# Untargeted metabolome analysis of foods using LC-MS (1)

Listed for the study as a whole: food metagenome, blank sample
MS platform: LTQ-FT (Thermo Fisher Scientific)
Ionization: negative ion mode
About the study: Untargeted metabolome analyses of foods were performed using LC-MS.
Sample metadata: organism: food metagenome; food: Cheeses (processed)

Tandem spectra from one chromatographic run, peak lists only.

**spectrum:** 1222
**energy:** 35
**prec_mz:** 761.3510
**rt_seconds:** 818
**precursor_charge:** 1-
{517.3690, 3},{597.4543, 26},{598.4316, 25}
{615.3480, 4},{725.3450, 10},{726.3464, 11}
{743.3705, 75},{744.4155, 100}
$$$$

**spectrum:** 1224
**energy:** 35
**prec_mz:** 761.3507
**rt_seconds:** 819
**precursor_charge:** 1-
{597.4512, 32},{615.3716, 4},{725.3611, 13}
{743.3588, 100}
$$$$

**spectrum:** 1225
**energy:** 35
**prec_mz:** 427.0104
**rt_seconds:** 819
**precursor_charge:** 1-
{191.0172, 46},{218.9551, 6},{235.0204, 6}
{261.0859, 4},{323.1168, 57},{347.0858, 24}
{365.1289, 12},{409.0285, 100}
$$$$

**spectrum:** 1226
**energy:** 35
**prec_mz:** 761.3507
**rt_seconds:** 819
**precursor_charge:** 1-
{597.4020, 24},{598.4719, 31},{615.3740, 4}
{616.3936, 4},{725.4308, 9},{726.3755, 15}
{743.3552, 77},{744.3841, 100}
$$$$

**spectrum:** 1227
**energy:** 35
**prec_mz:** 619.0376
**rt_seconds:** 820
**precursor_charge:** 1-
{427.0469, 100},{471.0212, 4},{489.1013, 3}
{539.3968, 5},{574.2707, 3},{600.2529, 5}
{601.2761, 22}
$$$$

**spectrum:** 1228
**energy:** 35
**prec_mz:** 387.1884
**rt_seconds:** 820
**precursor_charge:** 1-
{144.9934, 8},{223.1224, 17},{241.2839, 4}
{351.2500, 7},{369.3282, 100}
$$$$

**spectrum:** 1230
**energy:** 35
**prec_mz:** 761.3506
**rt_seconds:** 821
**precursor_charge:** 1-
{597.3752, 21},{598.4235, 26},{615.2745, 6}
{616.3812, 5},{725.3878, 7},{726.4272, 13}
{743.3857, 66},{744.3974, 100}
$$$$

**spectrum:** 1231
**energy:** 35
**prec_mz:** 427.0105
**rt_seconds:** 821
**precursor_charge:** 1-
{190.9643, 45},{219.0447, 5},{235.0538, 8}
{261.1089, 5},{323.1172, 58},{347.0087, 27}
{365.1463, 13},{409.0008, 100}
$$$$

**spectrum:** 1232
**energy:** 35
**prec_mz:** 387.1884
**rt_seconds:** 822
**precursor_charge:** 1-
{145.0328, 8},{223.0673, 16},{241.1489, 4}
{351.3185, 6},{369.2241, 100}
$$$$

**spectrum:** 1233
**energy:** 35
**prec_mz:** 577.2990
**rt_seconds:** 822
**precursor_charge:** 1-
{320.3272, 5},{448.3221, 100}
$$$$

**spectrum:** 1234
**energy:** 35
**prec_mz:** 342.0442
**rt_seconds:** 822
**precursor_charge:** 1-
{191.0462, 100},{212.9529, 27},{324.1570, 6}
$$$$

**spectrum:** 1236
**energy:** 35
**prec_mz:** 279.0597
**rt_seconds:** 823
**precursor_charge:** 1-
{128.0000, 100}
$$$$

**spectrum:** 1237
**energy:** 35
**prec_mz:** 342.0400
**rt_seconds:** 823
{110.9520, 4},{190.9964, 100},{213.0580, 11}
{323.3285, 3}
$$$$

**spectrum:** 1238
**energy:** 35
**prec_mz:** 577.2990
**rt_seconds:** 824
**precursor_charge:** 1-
{320.1711, 5},{448.3237, 100}
$$$$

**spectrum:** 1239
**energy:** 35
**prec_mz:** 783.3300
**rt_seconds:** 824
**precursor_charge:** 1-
{619.3620, 65},{634.4457, 6},{637.4595, 7}
{654.4467, 8},{748.4442, 4},{753.4928, 3}
{765.3669, 100}
$$$$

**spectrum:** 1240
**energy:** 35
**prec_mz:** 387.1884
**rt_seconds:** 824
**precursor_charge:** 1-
{128.0516, 13},{144.9473, 10},{146.0461, 5}
{223.1398, 17},{239.1588, 5},{241.1659, 16}
{259.2104, 8},{351.2304, 6},{369.2464, 100}
{370.2231, 55}
$$$$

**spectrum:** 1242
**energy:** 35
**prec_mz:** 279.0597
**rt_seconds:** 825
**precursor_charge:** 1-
{128.0081, 100}
$$$$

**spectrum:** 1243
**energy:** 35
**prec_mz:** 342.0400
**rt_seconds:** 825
{110.9508, 5},{190.9524, 100},{213.0309, 13}
$$$$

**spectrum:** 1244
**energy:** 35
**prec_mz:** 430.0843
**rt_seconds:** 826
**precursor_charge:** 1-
{279.0559, 100},{341.3195, 4},{385.2678, 19}
$$$$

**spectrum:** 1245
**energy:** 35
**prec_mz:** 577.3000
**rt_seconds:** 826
{320.2405, 3},{448.3112, 100}
$$$$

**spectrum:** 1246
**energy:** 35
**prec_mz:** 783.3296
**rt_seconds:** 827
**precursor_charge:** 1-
{384.2875, 3},{526.3032, 7},{619.3303, 66}
{634.3879, 8},{636.4370, 3},{637.4891, 7}
{654.5151, 12},{748.4507, 7},{753.4852, 6}
{765.3852, 100}
$$$$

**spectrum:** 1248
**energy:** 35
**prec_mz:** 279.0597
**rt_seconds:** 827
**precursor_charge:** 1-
{128.0141, 100}
$$$$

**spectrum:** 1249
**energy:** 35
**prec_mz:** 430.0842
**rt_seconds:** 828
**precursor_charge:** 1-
{279.0455, 100},{385.2779, 14}
$$$$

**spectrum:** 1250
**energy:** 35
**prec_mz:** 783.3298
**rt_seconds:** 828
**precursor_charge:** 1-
{526.2981, 6},{619.3528, 70},{634.4029, 6}
{636.4080, 3},{637.3989, 8},{654.4816, 11}
{748.3837, 7},{753.4822, 4},{765.3889, 100}
$$$$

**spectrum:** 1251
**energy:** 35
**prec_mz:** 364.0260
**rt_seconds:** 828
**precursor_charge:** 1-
{213.1448, 3},{230.0997, 4},{238.0500, 9}
{260.0175, 100},{302.0028, 15},{304.0136, 6}
{345.3211, 5},{346.1067, 5}
$$$$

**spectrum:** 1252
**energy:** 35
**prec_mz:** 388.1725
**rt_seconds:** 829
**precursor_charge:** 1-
{128.0153, 22},{145.0824, 10},{145.9863, 10}
{223.1201, 16},{239.1089, 8},{241.1771, 24}
{259.2149, 18},{352.2298, 5},{369.2552, 100}
{370.3181, 92}
$$$$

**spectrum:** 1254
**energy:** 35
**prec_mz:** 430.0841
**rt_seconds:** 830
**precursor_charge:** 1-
{279.0803, 100},{385.2464, 12}
$$$$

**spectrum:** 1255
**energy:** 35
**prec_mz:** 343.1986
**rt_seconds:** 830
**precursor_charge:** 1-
{113.9886, 7},{130.9925, 14},{191.0734, 12}
{192.0477, 8},{228.1581, 100},{325.2422, 43}
$$$$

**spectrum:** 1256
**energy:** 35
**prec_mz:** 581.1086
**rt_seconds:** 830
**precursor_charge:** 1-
{279.0833, 100},{407.2626, 9},{430.1938, 51}
{451.4062, 3},{452.1302, 13},{476.3151, 7}
{563.3978, 3}
$$$$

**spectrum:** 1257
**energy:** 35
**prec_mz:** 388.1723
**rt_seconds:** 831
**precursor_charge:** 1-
{127.9215, 28},{144.9764, 7},{145.9559, 13}
{223.0827, 13},{239.1397, 10},{241.2114, 22}
{259.1563, 23},{351.2057, 4},{369.2621, 70}
{370.2951, 100}
$$$$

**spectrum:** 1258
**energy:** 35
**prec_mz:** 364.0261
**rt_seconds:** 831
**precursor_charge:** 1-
{213.0504, 5},{230.1496, 4},{238.0902, 9}
{260.0960, 100},{302.0064, 18},{303.8280, 8}
{345.3408, 5},{346.1728, 6}
$$$$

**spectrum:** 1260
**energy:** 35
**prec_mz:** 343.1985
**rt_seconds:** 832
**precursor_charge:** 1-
{113.0042, 4},{113.9473, 8},{130.9801, 16}
{190.9424, 4},{192.0759, 5},{228.2299, 100}
{299.2335, 3},{325.2176, 40}
$$$$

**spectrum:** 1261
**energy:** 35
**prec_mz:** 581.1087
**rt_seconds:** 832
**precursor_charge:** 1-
{279.1074, 100},{407.2290, 7},{429.9340, 66}
{452.0261, 10},{476.2469, 12},{536.4236, 3}
{543.1223, 3},{562.2785, 3},{563.2133, 3}
$$$$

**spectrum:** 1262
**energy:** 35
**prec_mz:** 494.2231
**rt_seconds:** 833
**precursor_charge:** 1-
{343.2744, 100},{365.3187, 14},{476.2793, 4}
$$$$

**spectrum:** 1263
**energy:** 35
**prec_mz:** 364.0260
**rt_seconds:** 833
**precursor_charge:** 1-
{213.1544, 5},{217.1037, 6},{230.0570, 5}
{238.1051, 9},{260.0088, 100},{302.0167, 17}
{304.0085, 9},{345.1618, 7},{346.1160, 7}
$$$$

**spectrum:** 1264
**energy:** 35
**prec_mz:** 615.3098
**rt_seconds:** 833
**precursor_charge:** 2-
{397.3275, 100},{442.2347, 9},{484.2576, 20}
{485.2366, 10},{486.2640, 11},{573.3797, 7}
{579.4760, 6},{596.4746, 8},{597.3500, 56}
{598.3847, 9}
$$$$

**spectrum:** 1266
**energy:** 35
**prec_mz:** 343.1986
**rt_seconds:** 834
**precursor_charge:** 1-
{113.9481, 8},{130.9447, 18},{228.1844, 100}
{325.2599, 47}
$$$$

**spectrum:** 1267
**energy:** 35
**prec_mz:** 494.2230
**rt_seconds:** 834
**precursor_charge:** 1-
{343.2409, 100},{365.1898, 15},{476.2901, 3}
$$$$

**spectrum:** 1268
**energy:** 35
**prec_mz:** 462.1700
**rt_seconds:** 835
{427.2513, 34},{444.2097, 100}
$$$$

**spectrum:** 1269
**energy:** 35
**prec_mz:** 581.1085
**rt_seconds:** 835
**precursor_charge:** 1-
{279.1324, 100},{407.3118, 11},{429.9366, 72}
{452.1305, 17},{475.2819, 5},{476.2469, 20}
{543.1780, 6},{544.9858, 11},{562.2819, 6}
{563.2848, 5}
$$$$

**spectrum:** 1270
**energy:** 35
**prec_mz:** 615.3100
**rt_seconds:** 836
{380.3828, 8},{397.3807, 100},{442.2719, 12}
{484.2460, 18},{485.2083, 9},{573.4801, 13}
{579.2675, 9},{596.5045, 8},{597.3767, 57}
{598.3913, 10}
$$$$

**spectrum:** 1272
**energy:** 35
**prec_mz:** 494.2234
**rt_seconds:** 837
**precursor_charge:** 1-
{343.2428, 100},{365.2454, 14}
$$$$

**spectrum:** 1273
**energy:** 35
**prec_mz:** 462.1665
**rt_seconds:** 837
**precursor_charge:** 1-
{427.2241, 38},{444.2473, 100}
$$$$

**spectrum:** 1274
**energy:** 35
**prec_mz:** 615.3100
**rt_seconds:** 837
{343.3303, 7},{380.2845, 8},{397.3412, 100}
{442.2967, 10},{484.3605, 20},{485.2559, 14}
{573.3728, 9},{579.3414, 9},{597.3447, 56}
{598.3973, 8}
$$$$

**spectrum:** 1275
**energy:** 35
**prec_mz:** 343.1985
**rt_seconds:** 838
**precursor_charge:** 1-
{113.0055, 4},{114.0232, 10},{130.9317, 18}
{228.1949, 100},{229.2890, 14},{325.2241, 48}
{326.2858, 9}
$$$$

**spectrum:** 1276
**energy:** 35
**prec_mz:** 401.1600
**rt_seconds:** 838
{343.2369, 100},{365.2538, 18},{383.2770, 6}
$$$$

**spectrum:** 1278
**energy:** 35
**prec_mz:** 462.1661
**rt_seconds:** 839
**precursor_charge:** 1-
{427.2504, 38},{444.1961, 100}
$$$$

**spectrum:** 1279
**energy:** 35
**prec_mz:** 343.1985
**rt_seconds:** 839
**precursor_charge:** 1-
{113.9523, 10},{130.9815, 17},{228.1935, 100}
{229.2150, 11},{325.2307, 45},{326.2969, 6}
$$$$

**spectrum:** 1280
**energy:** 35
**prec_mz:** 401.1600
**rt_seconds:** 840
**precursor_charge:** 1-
{343.2110, 100},{365.2718, 19},{383.2220, 5}
$$$$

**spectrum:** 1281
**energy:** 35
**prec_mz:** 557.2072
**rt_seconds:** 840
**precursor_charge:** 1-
{191.0544, 100},{405.3347, 4},{406.0121, 6}
{427.1133, 11},{428.1696, 10},{477.2720, 17}
{499.0764, 5},{511.2646, 10},{521.1965, 39}
{539.2386, 7}
$$$$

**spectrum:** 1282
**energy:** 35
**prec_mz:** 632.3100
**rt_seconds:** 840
{588.3709, 18},{596.1878, 4},{597.3940, 100}
{602.3347, 3},{614.3304, 94}
$$$$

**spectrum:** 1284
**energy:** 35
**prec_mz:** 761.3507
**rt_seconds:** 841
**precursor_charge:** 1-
{597.3398, 28},{614.3625, 3},{615.4318, 4}
{632.4327, 4},{725.3325, 11},{726.3607, 10}
{743.3653, 100}
$$$$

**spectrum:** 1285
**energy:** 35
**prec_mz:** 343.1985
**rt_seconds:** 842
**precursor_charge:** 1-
{112.9586, 4},{114.0601, 9},{131.0309, 16}
{228.1917, 100},{229.1932, 12},{325.2340, 44}
{326.2802, 8}
$$$$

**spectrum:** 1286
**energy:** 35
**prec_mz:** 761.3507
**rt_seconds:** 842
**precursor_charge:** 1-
{597.3849, 29},{598.4387, 15},{615.4573, 6}
{632.4448, 5},{633.3383, 4},{725.3687, 11}
{726.3694, 21},{727.4555, 8},{743.3819, 100}
{744.3975, 68}
$$$$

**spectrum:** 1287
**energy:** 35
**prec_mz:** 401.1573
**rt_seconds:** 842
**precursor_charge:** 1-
{281.1102, 3},{343.2418, 100},{365.2092, 16}
{383.1719, 5}
$$$$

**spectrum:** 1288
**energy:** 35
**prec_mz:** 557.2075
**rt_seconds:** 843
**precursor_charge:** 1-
{190.9677, 100},{449.2471, 5},{477.2961, 8}
{512.2871, 5},{521.2832, 13},{539.1479, 8}
$$$$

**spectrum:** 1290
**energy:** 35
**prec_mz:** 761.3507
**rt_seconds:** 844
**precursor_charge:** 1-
{597.4383, 30},{614.3912, 4},{615.4520, 4}
{632.4839, 4},{725.3342, 11},{726.4052, 13}
{743.3823, 100},{744.3216, 3}
$$$$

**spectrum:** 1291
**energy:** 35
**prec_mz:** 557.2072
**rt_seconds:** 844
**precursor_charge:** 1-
{190.9663, 100},{428.1088, 3},{449.1461, 5}
{466.8544, 4},{477.3763, 9},{512.3450, 3}
{521.1993, 9},{538.2073, 3},{539.0388, 4}
$$$$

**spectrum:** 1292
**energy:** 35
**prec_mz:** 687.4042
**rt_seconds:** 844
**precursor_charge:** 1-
{343.2386, 100},{558.0290, 15},{589.3705, 52}
{597.1914, 35},{598.3735, 13},{641.1015, 13}
{642.3631, 52},{643.2850, 28},{657.4333, 14}
{669.3492, 49}
$$$$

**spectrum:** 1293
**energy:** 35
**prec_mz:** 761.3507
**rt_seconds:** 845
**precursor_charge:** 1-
{597.3804, 26},{598.3790, 18},{615.3899, 7}
{616.3200, 4},{632.3390, 4},{725.4109, 9}
{726.3984, 20},{727.3919, 12},{743.3443, 100}
{744.3735, 80}
$$$$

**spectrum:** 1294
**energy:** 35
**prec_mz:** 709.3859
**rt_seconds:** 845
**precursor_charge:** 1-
{228.2038, 7},{343.2404, 100},{580.2460, 6}
{691.2134, 4}
$$$$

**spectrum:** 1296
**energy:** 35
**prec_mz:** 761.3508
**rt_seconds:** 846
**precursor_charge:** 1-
{597.3505, 29},{614.3917, 4},{615.3776, 4}
{632.4390, 5},{725.3731, 10},{726.4734, 13}
{743.3891, 100}
$$$$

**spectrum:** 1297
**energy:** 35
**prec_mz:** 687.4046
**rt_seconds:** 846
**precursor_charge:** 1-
{343.3051, 100},{430.2100, 23},{558.2169, 14}
{589.2897, 39},{597.0926, 29},{598.5748, 17}
{642.4539, 49},{643.4033, 28},{668.3912, 16}
{669.3408, 41}
$$$$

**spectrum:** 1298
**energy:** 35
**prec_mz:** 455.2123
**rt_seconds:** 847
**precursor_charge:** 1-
{343.2226, 100},{365.3028, 24}
$$$$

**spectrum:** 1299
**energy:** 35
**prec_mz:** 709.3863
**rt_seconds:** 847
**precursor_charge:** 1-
{228.2090, 6},{343.2134, 100},{664.2175, 3}
{691.2670, 4}
$$$$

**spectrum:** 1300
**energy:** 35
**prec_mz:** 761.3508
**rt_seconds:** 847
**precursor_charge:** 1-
{597.3858, 26},{598.4061, 23},{614.3231, 5}
{615.4138, 7},{632.3340, 4},{725.3288, 9}
{726.3521, 22},{727.5140, 13},{743.4011, 90}
{744.3922, 100}
$$$$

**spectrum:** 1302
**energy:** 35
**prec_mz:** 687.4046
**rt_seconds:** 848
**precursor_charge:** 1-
{343.3123, 100},{430.2422, 15},{589.3226, 28}
{597.1146, 33},{598.4628, 14},{641.0772, 11}
{642.3930, 40},{643.3729, 12},{651.2554, 10}
{669.4494, 24}
$$$$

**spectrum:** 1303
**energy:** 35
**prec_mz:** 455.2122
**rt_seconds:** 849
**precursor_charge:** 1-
{343.2328, 100},{365.2968, 21}
$$$$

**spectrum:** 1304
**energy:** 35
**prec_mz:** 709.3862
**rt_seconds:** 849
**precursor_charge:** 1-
{228.1524, 6},{343.3096, 100},{580.3548, 3}
$$$$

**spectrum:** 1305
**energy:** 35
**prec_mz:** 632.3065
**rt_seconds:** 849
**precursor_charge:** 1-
{588.4586, 11},{597.3415, 100},{614.3572, 88}
{615.3723, 4}
$$$$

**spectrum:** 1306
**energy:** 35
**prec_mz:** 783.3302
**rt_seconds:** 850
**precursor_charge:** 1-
{526.3322, 4},{619.4285, 69},{634.3236, 4}
{636.3328, 4},{637.4179, 11},{654.3441, 26}
{748.3476, 25},{765.3553, 100}
$$$$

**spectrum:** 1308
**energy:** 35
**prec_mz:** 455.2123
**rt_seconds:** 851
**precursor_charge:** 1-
{343.2447, 100},{365.2413, 25}
$$$$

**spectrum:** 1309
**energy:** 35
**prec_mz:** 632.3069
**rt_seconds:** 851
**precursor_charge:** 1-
{588.3842, 12},{597.3284, 100},{614.3635, 94}
{615.3358, 3}
$$$$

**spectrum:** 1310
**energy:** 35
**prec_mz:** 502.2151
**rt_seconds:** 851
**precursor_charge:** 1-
{369.2133, 12},{466.1955, 8},{467.2475, 10}
{484.2608, 100}
$$$$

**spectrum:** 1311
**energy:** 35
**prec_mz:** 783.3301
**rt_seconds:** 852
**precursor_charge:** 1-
{394.2115, 3},{526.4319, 6},{619.3514, 61}
{634.4208, 6},{636.3901, 4},{637.4378, 11}
{654.3734, 27},{748.4304, 29},{753.5328, 4}
{765.4268, 100}
$$$$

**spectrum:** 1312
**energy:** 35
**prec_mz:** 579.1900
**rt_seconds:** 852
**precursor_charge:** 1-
{343.2410, 13},{365.3720, 14},{387.1644, 8}
{449.3739, 5},{457.2654, 7},{467.2882, 6}
{475.1683, 100},{517.3144, 10},{543.2556, 18}
{561.2585, 19}
$$$$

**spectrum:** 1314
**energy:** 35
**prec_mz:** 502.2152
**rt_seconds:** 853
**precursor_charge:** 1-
{369.2557, 12},{466.3281, 7},{467.2833, 9}
{484.2378, 100}
$$$$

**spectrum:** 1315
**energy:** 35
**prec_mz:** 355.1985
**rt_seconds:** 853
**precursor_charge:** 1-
{126.9341, 16},{145.0835, 14},{209.2388, 7}
{242.1836, 3},{311.2749, 5},{337.2224, 100}
$$$$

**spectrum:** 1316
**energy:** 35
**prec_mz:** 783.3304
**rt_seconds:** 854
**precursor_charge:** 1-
{526.3861, 5},{619.3422, 72},{634.4933, 6}
{636.3802, 6},{637.3621, 8},{654.3734, 27}
{748.4785, 31},{753.4394, 3},{765.3890, 100}
$$$$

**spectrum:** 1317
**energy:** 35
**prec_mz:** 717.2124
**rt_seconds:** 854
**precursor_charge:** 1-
{292.1634, 39},{343.2386, 46},{361.1048, 10}
{379.2781, 16},{490.2925, 49},{524.3145, 11}
{619.3520, 100},{681.2211, 14},{686.3270, 9}
{699.4948, 14}
$$$$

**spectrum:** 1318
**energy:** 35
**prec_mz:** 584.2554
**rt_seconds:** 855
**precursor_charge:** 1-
{199.9904, 7},{218.0359, 100},{343.2715, 25}
{452.7879, 8},{455.1298, 8},{534.7119, 13}
{538.0229, 11},{547.4548, 10},{565.2086, 7}
{566.1494, 9}
$$$$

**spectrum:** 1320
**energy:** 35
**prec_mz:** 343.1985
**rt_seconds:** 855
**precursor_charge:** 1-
{113.9898, 8},{131.0233, 15},{228.2307, 100}
{325.2988, 44}
$$$$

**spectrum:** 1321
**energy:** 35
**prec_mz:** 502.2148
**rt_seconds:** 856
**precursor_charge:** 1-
{369.2490, 12},{466.3246, 8},{467.2986, 9}
{484.2724, 100}
$$$$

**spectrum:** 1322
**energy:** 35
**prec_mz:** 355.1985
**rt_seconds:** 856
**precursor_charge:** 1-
{126.9549, 13},{128.0401, 3},{145.0748, 14}
{209.2089, 7},{242.1623, 3},{311.3259, 7}
{337.2408, 100}
$$$$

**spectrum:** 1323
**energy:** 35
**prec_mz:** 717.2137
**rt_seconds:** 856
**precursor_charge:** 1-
{292.1419, 51},{343.2568, 53},{379.3019, 12}
{490.2534, 45},{618.6176, 12},{619.3242, 100}
{626.3755, 11},{681.1088, 14},{686.4350, 11}
{699.3723, 11}
$$$$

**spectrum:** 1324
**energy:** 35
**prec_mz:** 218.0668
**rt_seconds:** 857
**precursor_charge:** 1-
{88.9151, 8},{128.0314, 62},{174.0868, 6}
{199.9540, 100}
$$$$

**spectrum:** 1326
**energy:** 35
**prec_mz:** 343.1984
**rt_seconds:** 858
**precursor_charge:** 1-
{112.9489, 4},{113.9801, 9},{130.9293, 19}
{228.1814, 100},{325.1931, 40}
$$$$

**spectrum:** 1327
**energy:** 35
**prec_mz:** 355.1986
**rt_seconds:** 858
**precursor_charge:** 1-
{127.0101, 15},{145.0048, 14},{209.1755, 8}
{311.3465, 7},{337.2404, 100}
$$$$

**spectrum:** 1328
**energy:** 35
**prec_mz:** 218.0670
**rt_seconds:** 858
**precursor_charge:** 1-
{88.8661, 8},{127.9778, 73},{145.9997, 3}
{174.0735, 7},{199.9459, 100}
$$$$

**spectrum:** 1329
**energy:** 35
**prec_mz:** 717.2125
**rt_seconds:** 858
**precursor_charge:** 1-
{292.3145, 54},{343.1813, 58},{361.1489, 10}
{379.3652, 14},{472.0164, 12},{490.1801, 60}
{619.3945, 100},{680.7560, 15},{698.2916, 18}
{699.5390, 12}
$$$$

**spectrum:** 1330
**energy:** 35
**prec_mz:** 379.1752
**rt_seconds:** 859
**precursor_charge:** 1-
{161.0086, 17},{179.0691, 10},{259.0398, 7}
{267.0116, 17},{288.9794, 16},{321.1583, 6}
{333.2093, 6},{335.0397, 16},{343.3751, 100}
{360.9152, 10}
$$$$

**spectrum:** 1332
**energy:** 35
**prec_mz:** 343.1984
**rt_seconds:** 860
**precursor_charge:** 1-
{113.9412, 6},{131.0263, 16},{228.2498, 100}
{325.2737, 43}
$$$$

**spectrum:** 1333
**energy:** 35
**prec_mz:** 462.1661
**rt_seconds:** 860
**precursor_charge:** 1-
{427.2811, 36},{444.1784, 100}
$$$$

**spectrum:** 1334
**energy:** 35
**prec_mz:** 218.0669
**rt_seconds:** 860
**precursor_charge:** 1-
{88.9535, 8},{127.9667, 70},{146.1110, 3}
{174.1169, 6},{199.9694, 100}
$$$$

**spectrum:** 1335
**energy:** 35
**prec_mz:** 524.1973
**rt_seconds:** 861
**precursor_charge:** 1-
{378.2849, 4},{391.3155, 10},{409.2400, 4}
{488.2357, 9},{489.2590, 10},{506.2505, 100}
$$$$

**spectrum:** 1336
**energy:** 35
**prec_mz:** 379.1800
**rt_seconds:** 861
{161.0861, 16},{179.0028, 10},{266.8401, 14}
{288.9626, 12},{310.9557, 5},{321.2577, 6}
{335.1992, 6},{343.2827, 100},{360.3919, 5}
{361.0455, 5}
$$$$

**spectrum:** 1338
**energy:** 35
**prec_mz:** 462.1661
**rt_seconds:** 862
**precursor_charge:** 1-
{427.3058, 35},{444.2183, 100}
$$$$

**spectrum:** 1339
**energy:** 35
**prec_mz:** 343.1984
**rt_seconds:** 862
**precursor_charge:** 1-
{112.9808, 3},{113.9304, 10},{130.9797, 18}
{228.1862, 100},{229.2704, 13},{325.2058, 49}
{326.2878, 7}
$$$$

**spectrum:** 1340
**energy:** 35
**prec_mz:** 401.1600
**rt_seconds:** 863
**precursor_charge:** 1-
{343.2433, 100},{365.2177, 20},{383.1962, 4}
$$$$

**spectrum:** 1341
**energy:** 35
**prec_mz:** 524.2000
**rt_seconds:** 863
{391.3221, 10},{409.2360, 6},{488.2303, 7}
{489.2319, 9},{506.2627, 100}
$$$$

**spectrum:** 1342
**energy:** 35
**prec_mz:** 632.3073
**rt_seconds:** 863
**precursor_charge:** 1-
{543.2458, 3},{588.4137, 8},{589.4734, 5}
{597.3720, 87},{598.4233, 94},{614.3788, 100}
{615.3311, 74},{616.3325, 3}
$$$$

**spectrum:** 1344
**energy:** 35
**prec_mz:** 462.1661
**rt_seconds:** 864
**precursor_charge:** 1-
{427.2531, 37},{444.2183, 100}
$$$$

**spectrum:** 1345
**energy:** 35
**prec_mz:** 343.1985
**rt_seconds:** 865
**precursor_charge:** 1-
{112.9549, 3},{114.0229, 11},{130.9797, 20}
{228.1570, 100},{229.2291, 19},{325.1976, 48}
{326.1810, 10}
$$$$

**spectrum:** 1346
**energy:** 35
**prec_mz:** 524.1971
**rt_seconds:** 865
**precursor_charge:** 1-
{391.2292, 10},{392.2634, 3},{409.3118, 4}
{488.3690, 7},{489.3481, 9},{506.2642, 100}
$$$$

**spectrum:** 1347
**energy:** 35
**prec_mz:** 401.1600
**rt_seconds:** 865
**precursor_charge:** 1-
{343.2379, 100},{365.2205, 18},{383.1408, 4}
$$$$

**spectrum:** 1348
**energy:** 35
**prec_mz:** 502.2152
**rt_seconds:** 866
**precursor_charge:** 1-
{369.2702, 5},{370.3732, 12},{413.1902, 3}
{467.2659, 11},{468.2189, 11},{484.4273, 31}
{485.3822, 100}
$$$$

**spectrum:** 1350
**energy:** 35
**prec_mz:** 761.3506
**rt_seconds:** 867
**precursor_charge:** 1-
{597.4694, 25},{614.3424, 7},{615.4150, 4}
{632.4305, 5},{725.3312, 10},{726.4626, 20}
{743.3675, 100},{744.4278, 4}
$$$$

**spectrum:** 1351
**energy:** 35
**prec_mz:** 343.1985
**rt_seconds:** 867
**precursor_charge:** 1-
{112.9586, 4},{113.9454, 10},{131.0142, 20}
{228.2202, 100},{229.2805, 18},{325.2209, 49}
{326.1973, 9}
$$$$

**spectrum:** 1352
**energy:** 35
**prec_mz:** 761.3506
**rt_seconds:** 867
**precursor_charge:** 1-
{597.3829, 24},{598.4413, 15},{614.3981, 5}
{615.3548, 8},{632.3750, 7},{725.3692, 8}
{726.3964, 23},{727.3812, 14},{743.4256, 100}
{744.4147, 69}
$$$$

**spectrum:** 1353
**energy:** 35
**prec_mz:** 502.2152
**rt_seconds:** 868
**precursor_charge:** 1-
{369.2833, 9},{370.2516, 9},{466.3316, 5}
{467.3259, 15},{468.3273, 11},{484.2443, 94}
{485.2640, 100}
$$$$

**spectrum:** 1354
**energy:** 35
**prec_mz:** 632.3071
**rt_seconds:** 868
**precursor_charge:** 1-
{588.4327, 7},{589.4545, 3},{597.3470, 86}
{598.4277, 68},{614.3510, 100},{615.3454, 59}
$$$$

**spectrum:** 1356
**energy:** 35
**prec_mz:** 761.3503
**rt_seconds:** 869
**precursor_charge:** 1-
{597.3803, 27},{614.4228, 5},{615.4815, 3}
{632.3233, 6},{646.5305, 3},{725.3661, 12}
{726.4951, 21},{743.3654, 100},{744.4453, 3}
$$$$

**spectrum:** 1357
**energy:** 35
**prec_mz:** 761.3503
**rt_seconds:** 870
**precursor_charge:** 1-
{597.3632, 19},{598.4752, 16},{614.3389, 6}
{615.4454, 9},{632.3885, 5},{725.4037, 9}
{726.3989, 28},{727.4608, 16},{743.3939, 100}
{744.3725, 77}
$$$$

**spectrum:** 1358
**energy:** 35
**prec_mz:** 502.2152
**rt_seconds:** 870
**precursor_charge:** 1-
{369.2632, 7},{370.2783, 13},{413.1081, 3}
{467.2496, 13},{468.2648, 10},{484.2868, 62}
{485.2627, 100}
$$$$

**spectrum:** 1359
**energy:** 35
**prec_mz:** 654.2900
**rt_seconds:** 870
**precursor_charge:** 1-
{281.1365, 4},{564.1157, 3},{618.2010, 10}
{619.3768, 47},{636.3758, 100}
$$$$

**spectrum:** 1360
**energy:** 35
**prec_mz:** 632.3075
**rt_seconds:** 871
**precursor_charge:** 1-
{588.4752, 3},{589.5141, 5},{597.3503, 55}
{598.3795, 100},{614.3847, 61},{615.3503, 92}
$$$$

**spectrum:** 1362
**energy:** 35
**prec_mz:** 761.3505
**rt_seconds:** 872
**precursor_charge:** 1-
{597.3586, 29},{614.2823, 6},{615.4608, 4}
{632.3115, 6},{725.3475, 10},{726.4725, 25}
{743.3766, 100},{744.4633, 4}
$$$$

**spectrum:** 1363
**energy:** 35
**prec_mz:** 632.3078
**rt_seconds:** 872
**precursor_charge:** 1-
{588.5388, 4},{597.4702, 100},{614.3130, 78}
{615.4437, 3}
$$$$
